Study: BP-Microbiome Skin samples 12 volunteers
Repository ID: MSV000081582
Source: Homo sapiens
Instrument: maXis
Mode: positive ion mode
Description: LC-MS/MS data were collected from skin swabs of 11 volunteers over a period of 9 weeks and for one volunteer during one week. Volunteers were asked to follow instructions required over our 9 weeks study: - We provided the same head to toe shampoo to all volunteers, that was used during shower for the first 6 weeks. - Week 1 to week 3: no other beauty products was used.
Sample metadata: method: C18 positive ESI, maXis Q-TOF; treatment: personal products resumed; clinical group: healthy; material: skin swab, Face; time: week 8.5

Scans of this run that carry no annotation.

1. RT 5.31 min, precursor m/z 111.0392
+++ 50-100%: m/z 79.019 / 88.025 / 96.134 / 97.029 / 99.011

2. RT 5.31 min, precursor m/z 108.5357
+ 0-10%: m/z 87.184 / 99.355
++ 10-50%: m/z 87.003 / 87.342 / 88.021 / 96.010 / 98.438 / 100.177
+++ 50-100%: m/z 98.512

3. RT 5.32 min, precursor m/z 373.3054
++ 10-50%: m/z 212.877
+++ 50-100%: m/z 111.078 / 172.140 / 201.145 / 243.177 / 247.806 / 254.246 / 263.200 / 272.124 / 277.221 / 281.050 / 319.246 / 321.246 / 323.262 / 325.127 / 327.123 / 329.930 / 336.297 / 353.216 / 355.188 / 371.173 / 371.257

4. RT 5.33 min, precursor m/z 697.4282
++ 10-50%: m/z 177.126 / 210.116 / 276.876 / 294.167 / 344.993 / 353.198 / 355.259 / 359.155 / 366.216 / 439.310 / 458.290 / 475.280 / 489.756 / 492.289 / 495.304 / 510.336 / 527.262 / 592.302 / 613.348 / 679.399
+++ 50-100%: m/z 695.433 / 697.422

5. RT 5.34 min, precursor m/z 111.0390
++ 10-50%: m/z 88.023 / 90.527 / 98.513 / 98.661
+++ 50-100%: m/z 88.529 / 99.011 / 99.531 / 108.535

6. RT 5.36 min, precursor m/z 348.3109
++ 10-50%: m/z 247.087 / 254.050 / 265.129 / 302.176 / 314.332 / 317.066 / 328.213 / 332.212
+++ 50-100%: m/z 105.034 / 110.071 / 133.082 / 158.960 / 167.035 / 203.127 / 277.857 / 309.221 / 312.291 / 313.286 / 330.303

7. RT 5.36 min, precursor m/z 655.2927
++ 10-50%: m/z 259.081 / 269.135 / 314.047 / 540.367 / 622.367 / 641.350
+++ 50-100%: m/z 75.045 / 173.076 / 190.128 / 243.053 / 243.146 / 253.090 / 267.078 / 290.239 / 295.123 / 393.304 / 437.194 / 439.208 / 562.111 / 621.370 / 652.362 / 655.288

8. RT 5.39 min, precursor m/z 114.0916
++ 10-50%: m/z 97.066
+++ 50-100%: m/z 114.091

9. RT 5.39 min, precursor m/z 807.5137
++ 10-50%: m/z 227.127 / 268.258 / 270.271 / 289.113 / 291.182 / 326.721 / 345.163 / 348.755 / 390.981 / 392.228 / 394.312 / 401.220 / 409.147 / 419.221 / 432.240 / 439.190 / 456.238 / 489.295 / 572.124 / 746.351 / 804.426
+++ 50-100%: m/z 393.309

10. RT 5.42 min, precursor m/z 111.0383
++ 10-50%: m/z 87.002
+++ 50-100%: m/z 79.019 / 88.020 / 97.031 / 99.013 / 99.031

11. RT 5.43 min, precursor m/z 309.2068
+ 0-10%: m/z 107.082 / 186.861 / 250.124 / 265.181
++ 10-50%: m/z 95.048 / 135.080 / 183.068 / 185.134 / 205.121 / 207.139 / 250.102 / 257.156 / 259.094 / 262.095 / 292.703 / 292.911 / 293.183 / 307.270
+++ 50-100%: m/z 291.188

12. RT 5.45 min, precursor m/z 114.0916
++ 10-50%: m/z 103.510
+++ 50-100%: m/z 114.090

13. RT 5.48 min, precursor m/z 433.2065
++ 10-50%: m/z 155.066 / 172.120 / 173.086 / 174.084 / 214.051 / 261.127 / 300.082 / 316.655 / 389.182 / 390.183 / 390.328 / 414.322 / 415.205
+++ 50-100%: m/z 101.097 / 135.083 / 157.084 / 162.106 / 208.101 / 217.118 / 316.149 / 347.160 / 348.291

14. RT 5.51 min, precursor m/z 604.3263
++ 10-50%: m/z 300.189
+++ 50-100%: m/z 136.930 / 181.117 / 190.959 / 239.142 / 241.163 / 245.140 / 316.146 / 340.295 / 377.270 / 389.177 / 421.221 / 438.115 / 526.815 / 544.084 / 551.318 / 575.323 / 587.361 / 588.290 / 589.292 / 595.814 / 602.336

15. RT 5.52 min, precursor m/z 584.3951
++ 10-50%: m/z 149.131 / 170.161 / 170.930 / 200.155 / 264.721 / 281.230 / 284.235 / 285.192 / 286.188 / 286.926 / 302.217 / 307.183 / 322.891 / 333.166 / 341.116 / 342.226 / 438.126 / 457.117 / 547.363 / 548.307 / 576.326
+++ 50-100%: m/z 284.189

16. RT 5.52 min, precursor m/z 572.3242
++ 10-50%: m/z 120.955 / 120.972 / 125.101 / 177.105 / 227.133 / 231.123 / 255.161 / 284.187 / 289.178 / 291.144 / 306.170 / 307.167 / 384.264 / 405.844 / 415.205 / 427.220 / 516.306 / 536.322 / 537.330 / 555.321 / 557.338
+++ 50-100%: m/z 289.142

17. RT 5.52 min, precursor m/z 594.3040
++ 10-50%: m/z 120.958 / 142.943 / 197.190 / 227.130 / 246.144 / 267.162 / 280.281 / 283.177 / 289.146 / 290.147 / 294.164 / 312.125 / 313.117 / 313.783 / 329.130 / 347.179 / 462.120 / 559.353 / 561.211 / 581.434 / 591.384
+++ 50-100%: m/z 311.126

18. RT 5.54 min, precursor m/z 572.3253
++ 10-50%: m/z 107.088 / 113.073 / 113.961 / 119.087 / 120.956 / 121.059 / 123.112 / 138.971 / 162.136 / 171.120 / 210.962 / 211.092 / 227.127 / 273.148 / 277.185 / 281.207 / 290.143 / 405.428 / 495.320 / 499.190 / 534.252
+++ 50-100%: m/z 289.143

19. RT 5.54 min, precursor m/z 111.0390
++ 10-50%: m/z 100.903
+++ 50-100%: m/z 87.002 / 88.023

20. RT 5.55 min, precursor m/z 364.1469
++ 10-50%: m/z 95.089 / 132.093 / 133.096 / 154.933 / 190.952 / 221.080 / 227.178 / 241.194 / 322.844 / 323.119 / 327.213 / 332.655 / 341.774 / 343.194 / 346.006 / 359.363 / 360.156 / 362.241 / 362.343
+++ 50-100%: m/z 172.943 / 341.125 / 359.144

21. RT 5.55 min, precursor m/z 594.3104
+ 0-10%: m/z 122.954 / 142.937 / 203.113 / 207.154 / 287.159 / 289.140 / 291.145 / 297.700 / 309.715 / 311.162 / 312.129 / 312.175 / 324.153 / 330.107 / 335.169 / 487.042 / 559.315
++ 10-50%: m/z 105.089 / 163.107 / 292.894 / 309.207
+++ 50-100%: m/z 311.126

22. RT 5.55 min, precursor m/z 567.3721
++ 10-50%: m/z 107.045 / 130.125 / 139.013 / 147.106 / 167.108 / 177.127 / 215.114 / 233.137 / 243.131 / 265.168 / 267.169 / 272.167 / 286.176 / 301.209 / 379.242 / 387.122 / 409.235 / 500.284 / 533.303 / 547.363 / 553.360
+++ 50-100%: m/z 284.185

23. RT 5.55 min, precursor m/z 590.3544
++ 10-50%: m/z 120.958 / 122.962 / 154.936 / 177.111 / 187.106 / 190.948 / 208.110 / 226.142 / 289.065 / 290.145 / 306.171 / 311.126 / 311.214 / 329.140 / 340.991 / 358.964 / 359.146 / 440.120 / 537.342 / 554.296 / 588.401
+++ 50-100%: m/z 289.144

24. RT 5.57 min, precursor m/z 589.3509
++ 10-50%: m/z 93.008 / 120.957 / 120.975 / 129.092 / 172.940 / 189.969 / 201.121 / 203.156 / 217.145 / 289.177 / 290.149 / 291.139 / 306.174 / 307.151 / 317.158 / 337.101 / 456.114 / 457.104 / 492.316 / 521.355 / 575.362
+++ 50-100%: m/z 289.143

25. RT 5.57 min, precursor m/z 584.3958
++ 10-50%: m/z 113.135 / 145.102 / 149.066 / 205.044 / 248.918 / 249.147 / 261.153 / 283.141 / 286.179 / 299.153 / 302.211 / 310.145 / 321.075 / 337.104 / 388.183 / 407.251 / 417.281 / 428.326 / 493.327 / 529.333 / 553.299
+++ 50-100%: m/z 284.189

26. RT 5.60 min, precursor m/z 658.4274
+ 0-10%: m/z 89.058 / 125.097 / 135.120 / 196.867 / 232.173 / 249.037 / 278.284 / 326.310 / 326.361 / 332.778 / 335.212 / 340.110 / 344.222 / 479.264 / 511.250
++ 10-50%: m/z 149.056 / 308.295 / 338.108 / 339.106 / 344.316 / 345.321
+++ 50-100%: m/z 337.103

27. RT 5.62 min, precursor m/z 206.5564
++ 10-50%: m/z 160.994 / 179.002
+++ 50-100%: m/z 95.083 / 105.036 / 107.040 / 130.034 / 195.053 / 204.049

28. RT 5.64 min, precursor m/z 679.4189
+ 0-10%: m/z 279.097 / 408.343
++ 10-50%: m/z 83.088 / 133.098 / 163.005 / 169.120 / 197.106 / 235.135 / 246.231 / 304.048 / 309.176 / 337.107 / 341.216 / 342.201 / 342.995 / 373.223 / 658.464 / 659.183 / 676.594 / 677.384
+++ 50-100%: m/z 183.174 / 340.216

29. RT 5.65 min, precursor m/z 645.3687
+ 0-10%: m/z 85.103 / 114.973 / 123.114 / 133.082 / 143.112 / 147.106 / 184.180 / 211.207 / 306.219 / 320.309 / 323.187 / 346.811 / 435.278 / 488.829
++ 10-50%: m/z 149.058 / 163.001 / 165.163 / 305.178 / 306.713 / 315.119 / 379.153
+++ 50-100%: m/z 183.175

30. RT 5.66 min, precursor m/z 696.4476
+ 0-10%: m/z 99.078 / 107.086 / 140.068 / 158.050 / 184.175 / 205.150 / 221.242 / 235.971 / 269.180 / 283.191 / 345.171 / 370.170 / 397.151 / 421.144 / 541.388
++ 10-50%: m/z 150.138 / 183.174 / 257.143 / 341.214 / 342.215 / 345.015
+++ 50-100%: m/z 340.215

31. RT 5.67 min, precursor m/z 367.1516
+ 0-10%: m/z 166.978 / 277.214 / 281.294 / 285.215 / 345.108
++ 10-50%: m/z 114.089 / 162.141 / 168.971 / 191.105 / 212.150 / 227.135 / 247.943 / 253.192 / 306.180 / 330.891 / 331.289 / 346.990 / 365.133 / 365.163 / 365.212 / 365.223
+++ 50-100%: m/z 367.154

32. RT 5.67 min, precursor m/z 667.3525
++ 10-50%: m/z 149.058 / 151.072 / 174.073 / 177.126 / 200.135 / 267.152 / 299.204 / 306.835 / 330.172 / 335.227 / 343.090 / 367.162 / 369.158 / 438.394 / 479.229 / 547.269 / 617.427
+++ 50-100%: m/z 163.003 / 283.981 / 345.173 / 346.167 / 347.186

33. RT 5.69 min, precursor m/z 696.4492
++ 10-50%: m/z 118.089 / 121.100 / 131.081 / 140.082 / 148.915 / 183.175 / 189.123 / 214.992 / 282.274 / 323.192 / 330.982 / 337.275 / 339.169 / 342.215 / 369.156 / 425.201 / 476.357 / 518.793 / 668.254 / 683.322
+++ 50-100%: m/z 340.217 / 341.229

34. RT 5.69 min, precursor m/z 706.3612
++ 10-50%: m/z 127.110 / 164.107 / 181.969 / 194.112 / 214.103 / 245.147 / 249.150 / 282.276 / 285.181 / 290.253 / 314.321 / 316.956 / 345.167 / 360.249 / 368.157 / 448.201 / 457.164 / 549.383 / 585.299 / 653.368 / 704.382
+++ 50-100%: m/z 367.153

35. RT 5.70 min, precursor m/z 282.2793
+ 0-10%: m/z 247.243 / 268.070
++ 10-50%: m/z 93.068 / 99.082 / 149.131 / 167.089 / 168.036 / 182.109 / 201.188 / 218.084 / 225.100 / 245.156 / 246.222 / 249.182 / 252.272 / 253.268 / 266.253
+++ 50-100%: m/z 264.273 / 282.276

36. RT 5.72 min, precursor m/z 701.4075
++ 10-50%: m/z 107.080 / 111.093 / 163.021 / 247.227 / 333.221 / 346.165 / 365.802 / 379.142 / 397.152 / 403.137 / 408.206 / 496.267 / 508.368 / 509.095 / 621.078 / 641.320 / 646.486 / 654.924 / 682.445 / 685.435 / 698.440
+++ 50-100%: m/z 345.175

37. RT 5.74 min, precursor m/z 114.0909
++ 10-50%: m/z 97.180
+++ 50-100%: m/z 114.091

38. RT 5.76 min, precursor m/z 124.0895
++ 10-50%: m/z 82.019 / 83.085
+++ 50-100%: m/z 100.030 / 124.088

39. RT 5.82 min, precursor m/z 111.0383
+++ 50-100%: m/z 87.004 / 88.021 / 100.036

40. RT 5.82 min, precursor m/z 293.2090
+ 0-10%: m/z 210.953 / 259.197
++ 10-50%: m/z 107.071 / 125.037 / 141.128 / 149.110 / 160.060 / 165.984 / 173.154 / 177.123 / 192.148 / 222.937 / 237.142 / 267.738 / 275.190 / 275.215 / 277.184 / 277.211 / 277.790 / 281.154
+++ 50-100%: m/z 151.112 / 293.208

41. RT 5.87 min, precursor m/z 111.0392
++ 10-50%: m/z 106.921
+++ 50-100%: m/z 87.002 / 88.023 / 98.007 / 99.009 / 111.041

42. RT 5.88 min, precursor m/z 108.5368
++ 10-50%: m/z 105.016
+++ 50-100%: m/z 89.509 / 96.014 / 97.515 / 98.513

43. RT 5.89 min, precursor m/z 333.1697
+ 0-10%: m/z 178.134 / 222.115 / 314.191 / 316.249
++ 10-50%: m/z 105.034 / 113.099 / 144.096 / 149.013 / 178.152 / 228.108 / 239.118 / 248.887 / 254.212 / 272.210 / 284.309 / 297.244 / 313.184 / 323.735 / 331.181 / 331.204
+++ 50-100%: m/z 149.058 / 253.212

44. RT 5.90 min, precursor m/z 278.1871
++ 10-50%: m/z 191.083 / 205.097 / 263.236
+++ 50-100%: m/z 107.086 / 109.105 / 144.013 / 149.025 / 179.149 / 212.997 / 218.110 / 233.067 / 259.719

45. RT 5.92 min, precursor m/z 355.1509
++ 10-50%: m/z 99.124 / 142.936 / 171.138 / 190.954 / 209.150 / 211.786 / 215.137 / 223.168 / 255.183 / 263.242 / 273.181 / 275.173 / 281.154 / 289.180 / 299.057 / 313.170 / 314.301 / 316.313 / 337.199 / 338.222 / 349.316
+++ 50-100%: m/z 355.151

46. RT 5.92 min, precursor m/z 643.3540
+ 0-10%: m/z 91.054 / 95.089 / 121.065 / 121.100 / 155.094 / 191.116 / 248.254 / 250.262 / 253.269 / 254.215 / 313.177 / 319.062 / 328.224 / 333.209 / 334.165 / 407.235 / 425.258 / 624.378 / 640.411 / 640.596
++ 10-50%: m/z 333.172
+++ 50-100%: m/z 253.214

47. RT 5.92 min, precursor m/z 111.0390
+++ 50-100%: m/z 80.019 / 81.944 / 88.023 / 105.016 / 109.037

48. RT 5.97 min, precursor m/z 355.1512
++ 10-50%: m/z 137.093 / 142.934 / 144.932 / 195.141 / 213.142 / 226.118 / 231.168 / 245.228 / 267.126 / 279.237 / 288.923 / 297.251 / 307.190 / 309.179 / 320.669 / 321.246 / 324.110 / 332.314 / 334.299 / 336.166 / 353.258
+++ 50-100%: m/z 355.147

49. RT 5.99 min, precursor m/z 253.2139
++ 10-50%: m/z 97.068 / 105.077 / 111.113 / 119.091 / 121.102 / 123.112 / 125.137 / 137.098 / 139.105 / 165.130 / 175.148 / 189.928 / 218.201 / 237.185 / 237.231
+++ 50-100%: m/z 107.088 / 129.115 / 137.128 / 149.134 / 193.199 / 217.200 / 253.211

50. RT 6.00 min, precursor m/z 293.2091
++ 10-50%: m/z 132.071 / 135.115 / 161.060 / 181.099 / 183.175 / 208.139 / 209.153 / 215.175 / 217.198 / 219.109 / 226.944 / 250.939 / 268.952 / 273.125 / 275.196 / 275.225 / 276.202 / 277.210 / 279.234 / 291.199
+++ 50-100%: m/z 257.205 / 293.212

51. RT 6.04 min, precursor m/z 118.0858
++ 10-50%: m/z 101.295
+++ 50-100%: m/z 118.086

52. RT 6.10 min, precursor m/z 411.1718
++ 10-50%: m/z 160.128 / 225.147 / 227.028 / 241.145 / 244.163 / 257.226 / 261.170 / 269.179 / 279.154 / 305.196 / 311.186 / 330.205 / 349.231 / 350.220 / 393.164 / 403.801 / 409.162 / 409.260
+++ 50-100%: m/z 243.164 / 287.193 / 331.217 / 411.170

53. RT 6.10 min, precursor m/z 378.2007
+ 0-10%: m/z 95.085 / 99.082 / 105.071 / 105.136 / 129.059 / 226.094 / 263.126 / 278.232 / 298.027 / 298.715 / 298.959 / 299.247 / 301.275 / 315.182 / 331.196 / 333.236 / 337.104 / 351.165 / 359.119 / 378.206
++ 10-50%: m/z 298.244
+++ 50-100%: m/z 297.240

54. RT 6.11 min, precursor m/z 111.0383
++ 10-50%: m/z 106.015
+++ 50-100%: m/z 88.022 / 96.012 / 97.029 / 99.011

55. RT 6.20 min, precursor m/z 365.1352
++ 10-50%: m/z 155.997 / 212.049 / 307.145 / 327.246 / 348.291 / 363.218 / 363.259
+++ 50-100%: m/z 123.115 / 153.130 / 155.074 / 164.000 / 189.080 / 218.157 / 226.950 / 229.214 / 264.152 / 275.193 / 317.225 / 319.176 / 336.882 / 353.677 / 365.131

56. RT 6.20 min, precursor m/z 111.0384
++ 10-50%: m/z 101.071
+++ 50-100%: m/z 93.070 / 100.033

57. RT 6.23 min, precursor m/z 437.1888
+ 0-10%: m/z 239.133 / 257.210 / 261.169 / 269.174 / 277.158 / 279.182 / 331.219 / 343.269 / 349.228 / 355.283 / 357.236 / 357.279 / 408.199 / 422.226 / 435.299
++ 10-50%: m/z 243.161 / 287.191 / 342.266 / 375.244 / 421.221 / 437.185
+++ 50-100%: m/z 341.266

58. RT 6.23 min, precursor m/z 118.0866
+ 0-10%: m/z 118.035 / 118.137
++ 10-50%: m/z 118.020
+++ 50-100%: m/z 118.086

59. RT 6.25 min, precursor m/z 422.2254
+ 0-10%: m/z 117.940 / 141.126 / 149.136 / 224.924 / 240.988 / 256.267 / 268.852 / 281.247 / 291.022 / 325.292 / 341.201 / 341.346 / 343.183 / 343.271 / 345.367 / 377.124 / 385.150 / 419.241 / 420.275
++ 10-50%: m/z 322.309 / 342.271
+++ 50-100%: m/z 341.265

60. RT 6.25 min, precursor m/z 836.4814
++ 10-50%: m/z 134.089 / 218.143 / 245.060 / 261.182 / 319.283 / 320.290 / 320.345 / 337.310 / 341.711 / 342.270 / 416.263 / 422.228 / 423.309 / 437.194 / 443.207 / 443.319 / 487.231 / 489.218 / 495.374 / 638.369
+++ 50-100%: m/z 341.266 / 421.222

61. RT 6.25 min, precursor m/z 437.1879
+ 0-10%: m/z 208.139 / 260.193 / 269.148 / 287.206 / 421.347
++ 10-50%: m/z 222.981 / 239.130 / 261.167 / 298.256 / 323.216 / 342.269 / 355.219 / 404.360 / 419.178 / 420.802 / 421.275 / 422.240 / 422.275 / 423.210 / 437.185
+++ 50-100%: m/z 341.266 / 421.224

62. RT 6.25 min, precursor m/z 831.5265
++ 10-50%: m/z 151.102 / 261.175 / 295.185 / 315.076 / 319.284 / 331.215 / 394.365 / 417.287 / 438.174 / 443.205 / 461.057 / 488.230 / 488.289 / 489.827 / 555.279 / 565.265 / 695.370 / 755.273 / 759.870 / 829.510
+++ 50-100%: m/z 416.273 / 487.231

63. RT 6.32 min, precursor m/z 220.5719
+ 0-10%: m/z 211.942
++ 10-50%: m/z 161.093 / 163.075 / 179.003 / 200.062 / 215.024 / 219.071
+++ 50-100%: m/z 105.033 / 160.987 / 197.008 / 209.062
